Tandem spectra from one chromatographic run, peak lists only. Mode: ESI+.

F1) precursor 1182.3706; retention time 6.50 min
784.5831 999
772.5800 432
808.5836 425
785.5882 232
796.5834 185
184.0731 125
735.5602 98
773.5845 86
810.5952 85
809.5845 77
786.6027 76
759.5697 73
786.5822 71
758.5687 52
766.5566 43
792.5909 36
760.5742 35
784.6553 32
793.5955 30
806.5515 29
797.5942 29
732.6180 29
766.5862 28
811.6174 23
734.5590 22
767.5710 22
787.5728 21

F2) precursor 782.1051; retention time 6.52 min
184.0733 999
773.5917 219
734.5638 176
735.5685 149
772.5981 145
736.5718 100
772.5651 90
185.0768 87
722.4860 74
761.5762 69
731.6113 67
759.5717 64
780.0381 62
774.6029 56
732.6015 56
782.0991 45
760.5619 43
758.5613 36
753.6043 30
760.6008 29
86.0966 27
626.5166 27
764.5533 25
754.6104 25
576.5054 22
186.0762 22
771.4841 20

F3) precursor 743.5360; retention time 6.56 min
184.0739 999
602.5189 327
185.0766 133
734.5666 92
601.5173 50
735.5706 29
741.1857 26
125.0003 25

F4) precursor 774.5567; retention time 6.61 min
184.0742 999
185.0775 235
385.2733 151
761.5819 95
186.0784 92
390.2757 80
769.5888 74
760.5856 62
633.5239 59
768.5872 49
762.5926 49
770.5911 49
772.0995 32
125.0004 27

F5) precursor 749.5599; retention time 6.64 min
386.2762 999
385.2739 921
608.5084 465
364.2603 441
365.2619 314
509.2855 97
184.0737 73
731.5110 66
279.2682 57
280.2681 52
747.1039 42
508.2847 41
266.2876 33
386.2216 32
439.3012 28
607.5018 26
267.2833 24
508.2717 22

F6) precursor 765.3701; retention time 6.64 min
760.5846 999
184.0731 845
185.0763 285
761.5828 252
580.5282 228
186.0783 222
744.5859 151
579.5446 75
735.5620 66
579.5236 65
577.5084 65
187.0788 59
496.3344 50
124.9983 42
504.3345 36
577.5271 34
746.5518 28
86.1013 25
478.3218 25
188.0820 23
742.5612 23
253.2561 22

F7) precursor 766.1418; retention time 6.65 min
625.5167 999
184.0725 564
580.5319 431
186.0786 187
185.0760 133
187.0821 57
624.5204 33
579.5270 32
341.3073 32
764.0903 22
95.0835 21

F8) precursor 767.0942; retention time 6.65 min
625.5183 999
184.0741 473
341.3055 57

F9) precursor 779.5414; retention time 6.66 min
504.3421 999
478.3304 996
761.5813 757
760.5930 749
651.4310 680
638.5311 525
184.0719 499
762.5758 486
577.5184 320
638.4316 283
596.5407 156
491.3154 142
478.2613 140
763.6223 133
666.2872 124
373.0980 124
595.5432 117
491.2888 106
638.2979 81
577.5378 77
577.5045 64
86.1048 45
744.5932 44
739.4493 43
720.5175 43

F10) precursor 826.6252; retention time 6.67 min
826.6372 999
768.5802 223
184.0701 204
766.4504 125
766.5771 112
768.6007 70
766.6271 42
725.5115 41
604.5386 12

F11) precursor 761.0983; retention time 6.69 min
184.0726 999
125.0000 106
758.1382 65
86.0978 52
184.9617 35
496.3380 31

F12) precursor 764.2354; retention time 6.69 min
184.0730 999
185.0764 445
186.0768 316
760.5860 59
125.0003 42
761.1548 36
86.0972 36
187.0800 35

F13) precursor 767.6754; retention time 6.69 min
626.5175 999
184.0718 280
760.5871 133
757.6169 88
185.0750 56
625.5109 49
625.5368 46
708.4916 43

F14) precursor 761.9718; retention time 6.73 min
184.0734 999
185.0759 380
759.1428 124
125.0002 99
86.0978 40
184.9622 39
497.3415 29
496.3387 21

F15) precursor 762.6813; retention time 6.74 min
184.0729 999
185.0760 403
186.0772 171
760.1365 62
124.9996 35

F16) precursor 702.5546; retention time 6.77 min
561.5215 999
338.2750 877
339.2790 670
337.2737 649
365.2623 351
366.2673 306
364.2617 298
684.5212 133
462.2872 82
560.5104 81
267.2873 65
461.2833 62
460.2935 58
122.1032 56
264.2449 50
700.2628 38
559.4968 34
339.3597 33
560.4968 33
559.5126 33
281.2733 30
280.2679 30
133.1026 29
280.2794 27
69.0725 26
67.0580 21

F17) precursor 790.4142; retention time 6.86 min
184.0729 999
185.0767 333
186.0780 271
786.5940 166
775.6130 69
187.0827 68
788.6133 63
787.6063 57
788.0654 57
125.0004 52
787.0862 51
774.5918 47
775.5840 44
605.5429 39
86.0979 36

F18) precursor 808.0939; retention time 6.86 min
787.6001 999
786.5978 889
184.0729 612
788.6024 216
185.0757 49

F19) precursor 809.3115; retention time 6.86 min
184.0727 999
788.6060 593
787.6011 504
789.6048 308
786.5952 221
790.6164 98
749.4899 78
185.0747 61
625.5084 61
186.0810 43
626.5353 42
787.6385 36
124.9987 30
789.6427 29
786.5549 21
750.4984 20

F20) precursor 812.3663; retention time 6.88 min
184.0730 999
185.0763 161
124.9995 38
186.0769 25
810.6019 22

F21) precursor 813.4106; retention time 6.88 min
184.0728 999
185.0762 252
186.0787 102
125.0000 47
502.3283 22
86.0972 22
787.5996 20

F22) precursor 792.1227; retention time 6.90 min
651.5306 999
184.0714 260
185.0745 146
186.0759 134
606.5539 63
187.0783 54
188.0826 26
788.5955 26

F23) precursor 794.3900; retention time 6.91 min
184.0728 999
786.6009 662
653.5386 610
652.5316 517
784.5812 293
760.5792 280
787.6014 195
788.5861 70
782.6006 56
784.6314 46
759.5673 43
788.6093 41
761.5840 38
782.5661 35
651.5270 29
783.5974 29

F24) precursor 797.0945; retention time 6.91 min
184.0724 999
788.6005 825
787.5984 729
789.6048 360
786.5950 280
185.0751 52
124.9991 32
186.0766 22

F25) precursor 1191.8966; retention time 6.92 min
786.5969 999
787.5995 519
810.5955 517
811.5981 247
184.0725 80
788.6063 38
1191.8798 37
809.5848 27
808.5840 20

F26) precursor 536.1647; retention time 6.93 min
281.0516 999
536.1638 809
415.0341 303
503.1053 297
519.1350 283
299.0585 188
326.9648 180
341.0151 131
147.0654 98
503.1306 85
149.0432 85
221.0858 80
265.0220 74
207.0311 69
359.0320 49
223.0612 44
344.9837 41
73.0478 36
355.0633 33
280.1748 32
225.0430 30
297.0873 24
266.9990 23

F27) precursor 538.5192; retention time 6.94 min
283.0484 999
505.1035 873
281.0504 728
521.1345 712
417.0334 543
282.0512 356
328.9632 268
301.0593 227
299.0617 189
343.0147 160
147.0647 148
326.9669 125
520.5093 124
149.0440 111
223.0770 102
416.0357 87
264.2669 86
300.0638 78
221.0828 76
415.0329 75
327.9643 71
149.0607 62
267.0160 61
341.0172 60
73.0487 50
342.0162 47
265.0197 43
151.0403 42
346.9737 40
148.0668 35
361.0241 32
207.0304 30
150.0439 26
225.0620 25
209.0306 24
236.2392 22

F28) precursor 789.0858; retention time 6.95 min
184.0731 999
185.0759 299
186.0774 113
124.9990 46
786.0718 38

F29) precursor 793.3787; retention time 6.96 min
782.5906 999
786.5941 949
652.5380 891
651.5294 647
184.0728 478
758.5613 257
774.5964 104
786.6558 93
788.5972 58
787.6124 49
125.0017 30
775.6040 28
627.5386 25
603.5172 25
185.0776 23

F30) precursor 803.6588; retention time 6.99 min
803.6556 999
184.0726 266
786.5954 107
745.5906 89
775.6134 31
785.6539 17
774.6023 14
662.5558 13
388.2931 13
437.3129 12
775.5723 11
775.5846 10
185.0789 10
603.5491 10
776.5869 10
788.5974 9
743.5745 9
387.2903 9
465.3379 9
801.0911 8
796.5981 8
801.0507 7
390.3048 7
744.5781 7
787.6233 6
744.6099 6
777.6032 6

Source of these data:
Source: Homo sapiens
Clinical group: metabolic syndrome
Time: visit 3
Material: plasma
Title: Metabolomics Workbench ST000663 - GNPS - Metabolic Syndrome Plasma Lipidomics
